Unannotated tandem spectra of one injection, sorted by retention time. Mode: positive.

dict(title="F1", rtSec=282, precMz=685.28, peaks=[(55.74,0.28),(78.82,0.25),(95.05,0.24),(105.10,0.24),(121.06,0.31),(158.11,0.78),(167.06,0.23),(170.36,0.24),(176.13,1.00),(176.15,0.30),(177.14,0.24),(319.06,0.26),(325.08,0.30),(326.07,0.29),(328.84,0.28),(347.07,0.47),(353.07,0.49),(361.83,0.23),(453.85,0.23),(499.72,0.22),(505.14,0.28),(685.43,0.23)])

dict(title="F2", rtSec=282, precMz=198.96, peaks=[(46.41,0.30),(47.39,0.31),(53.11,0.29),(66.85,0.29),(67.17,0.33),(82.42,0.31),(101.09,0.24),(104.01,0.29),(120.94,0.53),(122.95,0.24),(134.93,0.27),(138.96,0.74),(139.97,0.52),(140.37,0.38),(140.96,1.00),(156.97,0.44),(157.96,0.29),(158.97,0.76),(159.97,0.28),(173.62,0.26),(174.98,0.55),(176.98,0.24)])

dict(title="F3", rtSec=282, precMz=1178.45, peaks=[(77.69,0.24),(113.07,0.20),(114.09,0.27),(127.07,0.22),(128.08,0.22),(145.09,0.20),(148.24,0.20),(158.01,0.18),(158.03,0.20),(158.12,1.00),(159.10,0.27),(282.05,0.18),(291.07,0.22),(302.18,0.20),(337.06,0.20),(338.06,0.25),(396.66,0.23),(571.09,0.18),(701.13,0.18),(702.15,0.21),(851.88,0.18),(1171.56,0.18)])

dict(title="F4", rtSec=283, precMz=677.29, peaks=[(81.87,0.10),(113.06,0.26),(114.09,0.17),(127.07,0.31),(145.08,0.14),(158.12,0.97),(159.10,0.22),(159.12,0.18),(176.13,0.56),(177.13,0.12),(253.06,0.14),(264.08,0.11),(281.04,1.00),(281.08,0.22),(282.05,0.18),(309.07,0.14),(319.07,0.15),(335.09,0.11),(337.07,0.25),(337.14,0.12),(338.07,0.15),(637.14,0.12)])

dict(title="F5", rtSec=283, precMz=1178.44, peaks=[(48.07,0.28),(59.47,0.29),(78.09,0.33),(79.40,0.27),(107.96,0.24),(127.07,0.19),(140.10,0.24),(158.12,1.00),(158.14,0.25),(159.10,0.24),(160.10,0.22),(261.19,0.24),(281.04,0.27),(337.07,0.42),(347.06,0.21),(405.10,0.21),(613.72,0.22),(685.11,0.21),(894.30,0.23),(922.03,0.21),(945.14,0.24),(973.72,0.28)])

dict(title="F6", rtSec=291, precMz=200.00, peaks=[(60.07,0.34),(79.55,0.37),(106.25,0.32),(106.75,0.32),(116.93,0.50),(116.98,0.46),(118.05,0.38),(122.65,0.41),(122.95,0.30),(138.99,0.44),(140.96,0.53),(147.99,0.47),(156.97,0.71),(157.96,0.39),(158.97,1.00),(174.87,0.41),(174.97,0.79),(175.01,0.32),(175.97,0.41),(176.96,0.31),(176.99,0.43),(177.92,0.39)])

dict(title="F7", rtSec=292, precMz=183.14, peaks=[(69.01,0.33),(99.98,0.25),(106.97,0.56),(115.96,0.78),(116.93,0.26),(120.10,0.31),(122.94,0.21),(122.97,0.24),(123.51,0.10),(133.98,1.00),(134.89,0.08),(136.10,0.21),(142.99,0.43),(152.96,0.28),(154.96,0.05),(154.99,0.22),(156.97,0.22),(163.96,0.06),(169.95,0.34),(172.97,0.31),(175.36,0.15),(178.00,0.22)])

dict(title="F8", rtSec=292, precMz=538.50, peaks=[(133.09,0.44),(146.02,0.34),(150.97,0.68),(158.12,0.30),(178.00,0.41),(199.08,0.35),(246.45,0.39),(256.44,0.36),(298.09,0.30),(302.47,0.32),(311.33,0.32),(312.97,0.32),(339.47,1.00),(339.62,0.30),(354.84,0.31),(358.45,0.33),(368.44,0.31),(368.97,0.42),(395.48,0.35),(410.75,0.30),(445.81,0.32),(451.51,0.36)])

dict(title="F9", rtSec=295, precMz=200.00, peaks=[(63.03,0.27),(67.85,0.23),(114.95,0.23),(116.95,0.27),(120.95,0.41),(121.94,0.25),(128.94,0.23),(134.53,0.26),(138.96,1.00),(140.96,0.56),(156.97,0.26),(157.96,0.24),(158.97,0.46),(164.99,0.25),(166.96,0.31),(174.98,0.35),(175.97,0.27),(176.98,0.48),(177.96,0.24),(178.98,0.26),(184.96,0.24),(195.91,0.30)])

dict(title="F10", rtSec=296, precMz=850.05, peaks=[(127.09,0.31),(135.01,0.21),(233.96,0.21),(328.69,0.25),(359.94,0.21),(411.92,0.21),(431.94,0.25),(501.05,0.22),(523.96,0.27),(544.00,0.30),(585.67,0.24),(597.79,0.27),(622.48,0.23),(671.74,0.20),(675.95,0.21),(675.96,0.21),(681.17,0.19),(716.62,0.29),(752.67,0.23),(755.54,0.20),(757.26,0.20),(808.00,1.00)])

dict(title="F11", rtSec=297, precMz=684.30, peaks=[(58.57,0.13),(61.63,0.13),(94.77,0.15),(99.60,0.15),(114.09,0.11),(115.07,0.13),(127.07,0.11),(158.12,1.00),(159.12,0.21),(176.13,0.35),(177.13,0.16),(179.04,0.13),(250.36,0.12),(281.04,0.19),(309.07,0.18),(319.07,0.19),(337.07,0.14),(338.07,0.16),(347.07,0.12),(364.86,0.11),(365.07,0.14),(646.14,0.13)])

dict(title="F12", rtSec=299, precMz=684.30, peaks=[(53.83,0.14),(65.19,0.15),(103.72,0.20),(127.08,0.53),(140.11,0.20),(158.12,1.00),(158.14,0.23),(159.10,0.22),(159.12,0.19),(176.12,0.61),(177.13,0.15),(262.90,0.15),(281.04,0.74),(281.08,0.17),(324.84,0.15),(334.05,0.14),(337.07,0.31),(338.09,0.17),(347.06,0.15),(348.07,0.19),(348.12,0.15),(365.07,0.18)])

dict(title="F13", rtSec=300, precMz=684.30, peaks=[(62.93,0.27),(86.22,0.28),(114.09,0.26),(115.08,0.25),(127.08,0.42),(151.43,0.26),(158.12,0.69),(159.11,0.40),(176.13,1.00),(178.14,0.24),(253.05,0.36),(281.05,0.95),(281.09,0.24),(283.06,0.24),(337.06,0.43),(337.14,0.24),(338.06,0.30),(363.01,0.24),(365.69,0.24),(479.31,0.25),(486.79,0.30),(497.29,0.28)])

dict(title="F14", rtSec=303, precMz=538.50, peaks=[(150.96,0.65),(168.99,0.41),(194.87,0.40),(254.92,0.51),(290.00,0.57),(294.71,0.45),(299.91,0.42),(306.87,0.49),(312.46,0.51),(318.19,0.48),(329.47,0.45),(339.47,1.00),(339.58,0.56),(348.98,0.50),(368.47,0.41),(376.48,0.41),(386.46,0.55),(395.49,0.78),(442.48,0.42),(471.47,0.49),(498.52,0.42),(536.37,0.53)])

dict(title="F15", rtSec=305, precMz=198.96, peaks=[(51.37,0.13),(58.41,0.16),(60.90,0.15),(61.95,0.13),(66.86,0.13),(94.94,0.15),(115.98,0.13),(120.95,0.15),(122.95,0.14),(131.98,0.13),(134.94,0.13),(138.96,1.00),(138.98,0.15),(139.97,0.21),(140.63,0.13),(140.96,0.19),(156.96,0.33),(158.97,0.28),(162.94,0.14),(174.97,0.60),(175.00,0.20),(175.97,0.24)])

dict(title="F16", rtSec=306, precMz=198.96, peaks=[(51.87,0.22),(54.67,0.23),(54.73,0.28),(72.70,0.23),(93.56,0.23),(105.04,0.22),(115.95,0.22),(120.95,0.43),(122.95,0.21),(134.94,0.21),(136.94,0.21),(138.95,0.50),(140.96,0.39),(150.96,0.25),(151.47,0.27),(153.96,0.24),(156.96,0.52),(158.97,0.50),(174.98,1.00),(176.98,0.39),(183.99,0.22),(194.99,0.26)])

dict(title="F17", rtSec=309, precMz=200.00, peaks=[(67.94,0.33),(80.77,0.33),(80.83,0.25),(97.48,0.23),(116.98,0.31),(122.94,0.29),(122.96,0.25),(123.53,0.25),(132.90,0.23),(138.96,0.66),(140.96,0.38),(143.99,0.31),(151.29,0.35),(151.45,0.26),(156.96,1.00),(157.96,0.30),(158.97,0.84),(170.96,0.29),(174.98,0.72),(176.96,0.27),(176.98,0.77),(191.93,0.26)])

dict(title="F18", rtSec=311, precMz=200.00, peaks=[(60.92,0.30),(109.37,0.24),(119.43,0.24),(120.95,0.47),(123.59,0.34),(136.99,0.25),(138.96,0.56),(139.04,0.31),(139.13,0.25),(140.96,0.63),(156.96,1.00),(157.47,0.30),(157.96,0.34),(158.97,0.28),(158.99,0.28),(168.92,0.26),(171.97,0.29),(174.98,0.55),(176.08,0.28),(176.98,0.58),(178.98,0.25),(186.93,0.29)])

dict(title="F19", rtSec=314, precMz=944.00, peaks=[(330.18,0.24),(354.08,0.19),(395.88,0.20),(499.11,0.18),(612.75,0.10),(643.89,0.21),(671.46,0.16),(714.76,0.12),(722.65,0.21),(736.13,0.31),(754.81,0.19),(766.66,0.20),(767.78,0.14),(770.65,0.32),(804.63,0.27),(814.61,0.21),(857.27,0.29),(865.40,0.21),(866.62,0.18),(889.21,0.20),(889.94,0.16),(943.99,1.00)])

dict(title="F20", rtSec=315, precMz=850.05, peaks=[(154.62,0.21),(161.04,0.20),(216.12,0.23),(227.93,0.20),(319.92,0.23),(361.07,0.25),(367.17,0.25),(411.92,0.19),(472.46,0.21),(521.97,0.18),(543.96,0.23),(559.76,0.21),(656.00,0.21),(676.01,0.30),(676.97,0.19),(686.76,0.19),(743.66,0.22),(780.71,0.20),(807.99,1.00),(808.12,0.24),(809.00,0.34),(810.00,0.22)])

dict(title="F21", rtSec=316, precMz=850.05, peaks=[(92.90,0.14),(136.59,0.15),(137.10,0.15),(234.97,0.17),(289.45,0.14),(299.93,0.16),(340.03,0.14),(349.98,0.13),(375.64,0.16),(451.95,0.14),(543.95,0.13),(599.05,0.13),(613.42,0.13),(635.02,0.14),(648.72,0.13),(671.79,0.19),(675.99,0.26),(768.68,0.15),(808.00,1.00),(809.00,0.23),(809.06,0.22),(810.00,0.13)])

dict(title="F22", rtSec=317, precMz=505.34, peaks=[(83.16,0.22),(279.95,0.16),(293.09,0.13),(299.92,0.14),(303.88,0.14),(310.89,0.15),(323.38,0.15),(343.81,0.21),(362.79,0.18),(364.87,0.16),(365.18,0.31),(368.09,0.22),(375.89,0.13),(379.13,0.16),(398.54,0.14),(407.22,0.15),(413.17,0.14),(420.81,0.18),(462.85,0.14),(505.33,1.00),(505.43,0.18),(505.48,0.22)])

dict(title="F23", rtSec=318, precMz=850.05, peaks=[(72.27,0.23),(108.53,0.21),(133.10,0.23),(149.96,0.24),(167.09,0.26),(212.91,0.18),(221.12,0.19),(226.94,0.23),(319.93,0.22),(366.92,0.22),(391.95,0.29),(431.94,0.20),(451.94,0.22),(529.71,0.19),(573.11,0.27),(583.97,0.21),(627.98,0.21),(696.00,0.26),(704.72,0.20),(743.69,0.21),(807.99,1.00),(809.01,0.27)])

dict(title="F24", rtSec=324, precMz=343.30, peaks=[(62.04,0.18),(68.34,0.29),(73.62,0.14),(92.16,0.14),(111.01,0.14),(138.06,0.15),(139.04,0.22),(155.09,0.14),(170.99,0.31),(183.17,0.23),(193.19,0.17),(207.13,0.20),(211.07,0.22),(215.97,0.20),(222.81,0.16),(234.89,0.14),(240.23,1.00),(241.23,0.26),(248.99,0.16),(258.89,0.13),(270.43,0.16),(327.89,0.21)])

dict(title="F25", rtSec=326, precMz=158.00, peaks=[(88.96,0.61),(98.01,0.32),(106.96,0.50),(107.96,0.72),(115.97,0.57),(116.08,0.29),(130.07,0.60),(133.98,1.00),(134.06,0.43),(134.95,0.56),(142.98,0.56),(152.95,0.52)])

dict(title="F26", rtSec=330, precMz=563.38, peaks=[(124.08,0.43),(124.59,0.38),(129.08,0.36),(151.58,0.32),(176.91,0.22),(188.01,0.34),(242.14,0.30),(254.13,0.30),(272.16,0.22),(318.02,0.23),(364.84,0.30),(375.91,0.33),(390.19,0.22),(395.98,0.36),(420.16,0.28),(472.12,0.32),(496.61,0.33),(496.80,0.23),(510.97,0.34),(537.14,0.31),(556.05,0.30),(563.37,1.00)])

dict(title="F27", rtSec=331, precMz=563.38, peaks=[(101.06,0.15),(109.08,0.18),(145.02,0.16),(146.09,0.18),(155.06,0.14),(206.10,0.19),(274.91,0.14),(305.15,0.13),(326.30,0.17),(339.49,0.15),(359.48,0.13),(368.47,0.16),(396.82,0.14),(422.85,0.14),(436.98,0.13),(437.20,0.14),(448.05,0.14),(477.25,0.14),(499.24,0.13),(501.87,0.13),(557.30,0.14),(563.37,1.00)])

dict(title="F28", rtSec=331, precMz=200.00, peaks=[(52.05,0.54),(53.92,0.58),(68.28,0.49),(68.87,0.42),(76.04,0.54),(84.18,0.67),(103.32,0.43),(104.97,0.39),(120.96,0.51),(122.95,0.82),(138.96,0.47),(139.96,0.49),(140.96,1.00),(148.76,0.47),(155.03,0.49),(156.96,1.00),(158.97,0.67),(159.09,0.41),(170.96,0.54),(174.97,0.83),(175.97,1.00),(182.94,0.43)])

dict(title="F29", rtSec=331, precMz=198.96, peaks=[(54.94,0.26),(63.60,0.26),(106.93,0.34),(116.93,0.29),(120.96,0.31),(132.97,0.34),(138.95,1.00),(140.95,0.35),(147.10,0.29),(150.04,0.36),(152.95,0.50),(155.01,0.43),(156.96,0.46),(174.97,0.50),(176.98,0.53),(177.98,0.30),(182.96,0.33),(184.11,0.28),(190.95,0.28),(191.94,0.30),(192.98,0.27),(194.91,0.31)])

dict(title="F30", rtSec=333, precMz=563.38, peaks=[(127.06,0.34),(136.17,0.23),(158.07,0.34),(160.08,0.23),(172.08,0.29),(172.60,0.31),(197.11,0.25),(242.63,0.34),(260.17,0.25),(322.88,0.30),(324.18,0.27),(377.22,0.24),(394.82,0.26),(444.22,0.25),(452.32,0.29),(472.61,0.25),(476.28,0.30),(490.10,0.27),(522.06,0.25),(561.53,0.29),(563.38,1.00),(563.46,0.24)])

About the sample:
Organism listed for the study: Actinomyces
Acquired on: maXis
Data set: ICBG Stuffs Upload
Tags: proteomics
